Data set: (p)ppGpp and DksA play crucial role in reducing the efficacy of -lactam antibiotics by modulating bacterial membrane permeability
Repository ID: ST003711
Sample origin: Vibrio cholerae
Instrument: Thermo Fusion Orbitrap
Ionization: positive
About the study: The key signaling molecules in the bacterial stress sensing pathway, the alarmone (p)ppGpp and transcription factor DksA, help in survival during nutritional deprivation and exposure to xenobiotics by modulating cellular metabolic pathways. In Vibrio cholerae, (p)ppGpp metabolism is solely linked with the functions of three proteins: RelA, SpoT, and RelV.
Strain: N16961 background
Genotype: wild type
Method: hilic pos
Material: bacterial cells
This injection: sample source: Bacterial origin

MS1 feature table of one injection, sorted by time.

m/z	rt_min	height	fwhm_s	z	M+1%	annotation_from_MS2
247.0578	5.42	3.0e5	9	-	-
406.9181	5.45	1.1e5	7	-	-
444.8739	5.45	9.5e4	7	-	-
222.9406	5.48	4.6e5	9	1	5
517.1431	5.48	2.2e5	7	1	20
479.1872	5.48	1.7e5	9	1	22
148.0605	5.48	1.5e5	12	-	-
206.9666	5.48	1.5e5	9	-	-
239.1060	5.48	1.3e5	7	-	-	C8H19N2O4S+
260.8965	5.48	1.2e5	11	-	-
334.8290	5.48	9.4e4	11	-	-
148.0969	5.51	3.1e5	9	1	7	C6H14NO3+
346.1973	5.51	1.4e5	16	1	15
118.0864	5.54	1.2e6	9	1	6
72.0810	5.54	2.9e5	9	1	4
129.1023	5.54	1.4e5	9	-	-
182.0812	5.57	3.0e5	9	1	11	C9H12NO3+
247.0577	5.63	1.9e5	9	-	-
116.0707	5.66	2.6e6	9	1	6
258.1700	5.66	3.2e5	9	1	13	C13H24NO4+
70.0653	5.66	1.7e5	9	-	-
159.1128	5.66	9.9e4	9	-	-	C7H15N2O2+
140.0020	5.69	3.3e5	48	1	4
222.9406	5.72	2.7e5	9	-	-
260.8965	5.72	1.0e5	11	-	-
203.2232	5.74	6.7e5	34	1	11	Spermine, C10H26N4 [M+H]+
215.2231	5.74	3.7e5	41	1	12	C11H27N4+
181.0285	5.74	2.8e5	52	1	7
165.0509	5.74	9.4e4	53	1	8
200.0230	5.74	9.1e4	36	1	9
158.0125	5.74	8.8e4	46	-	-
234.9172	5.80	1.5e5	28	-	-
218.9432	5.80	9.1e4	30	1	5
136.9403	5.83	6.3e5	37	-	-
138.9384	5.83	1.1e5	36	-	-
176.8753	5.89	1.6e5	25	-	-
94.9297	5.92	1.1e5	25	-	-
810.1330	5.95	1.8e5	9	1	24	Acetyl-CoA, C23H38N7O17P3S [M+H]+
143.0816	5.95	1.2e5	9	-	-
161.0921	5.95	1.1e5	7	-	-	C6H13N2O3+
786.1645	5.95	9.2e4	7	1	26
355.0115	5.98	9.4e4	9	-	-
680.1100	6.01	2.3e5	5	-	-	C20H32N3O19P2+
276.1078	6.01	1.1e5	7	-	-
718.0661	6.01	1.1e5	5	-	-
193.0819	6.01	9.2e4	7	-	-
719.3094	6.04	3.3e5	7	1	37
262.0921	6.04	1.7e5	5	-	-
220.0816	6.04	1.1e5	9	-	-	O-succinyl-homoserine, C8H13NO6 [M+H]+
582.0610	6.04	1.1e5	7	-	-
560.0791	6.07	1.7e6	9	1	16	C15H24N5O14P2+
193.1183	6.07	1.1e6	7	1	7	C7H17N2O4+
90.0551	6.07	9.0e5	7	-	-
104.1071	6.07	7.9e5	11	1	6	C5H14NO [M]+
223.9722	6.07	6.8e5	7	1	6
608.0890	6.07	4.7e5	7	1	21
300.0480	6.07	4.5e5	7	1	9
598.0350	6.07	4.4e5	9	1	16
755.1420	6.07	4.0e5	5	-	-
257.1244	6.07	3.2e5	9	-	-	C10H17N4O4+
646.0448	6.07	3.2e5	7	1	26
207.9982	6.07	3.1e5	7	-	-
757.2653	6.07	2.5e5	7	1	32
408.9813	6.07	2.5e5	7	1	15
148.0379	6.07	2.0e5	5	-	-
635.9909	6.07	1.8e5	9	-	-
393.0074	6.07	1.8e5	7	-	-
684.0006	6.07	1.6e5	7	-	-
286.0324	6.07	1.5e5	9	-	-
648.2723	6.07	1.3e5	5	-	-
446.9370	6.07	1.1e5	5	-	-
430.9633	6.07	1.1e5	5	-	-
258.0375	6.07	1.0e5	9	-	-
148.0605	6.10	8.2e7	7	1	5	C5H9NO4 [M+H]+
130.0500	6.10	1.2e7	7	1	6
102.0551	6.10	2.1e6	7	1	6
84.0446	6.10	2.0e6	7	1	5	C4H6NO+
217.1183	6.10	4.8e5	7	-	-
186.0163	6.10	3.9e5	7	-	-
149.0575	6.10	3.1e5	7	-	-
371.0254	6.10	2.1e5	7	-	-
147.5832	6.10	1.7e5	7	-	-
148.5402	6.10	1.6e5	7	-	-
308.0911	6.10	1.4e5	7	-	-
131.0339	6.10	1.4e5	7	-	-
175.0715	6.13	3.2e6	7	1	7
243.1088	6.13	3.9e5	9	1	10	C9H15N4O4+
584.0890	6.13	2.2e5	7	1	16	Uridine diphosphate glucose, C15H24N2O17P2 [M+NH4]+
194.1176	6.13	1.8e5	48	1	14	C11H16NO2+
213.0272	6.13	1.3e5	7	-	-
74.0602	6.13	1.2e5	11	-	-
157.0609	6.13	1.2e5	9	-	-
405.0095	6.13	1.0e5	9	-	-
381.0795	6.16	1.8e6	7	1	12
120.0657	6.16	1.0e6	11	1	4	C4H10NO3+
162.0762	6.16	9.9e5	7	-	-
332.0755	6.16	2.5e5	11	1	9
329.0747	6.16	1.8e5	5	-	-
162.1125	6.16	1.6e5	9	-	-	C7H16NO3+
273.0484	6.16	1.6e5	5	-	-
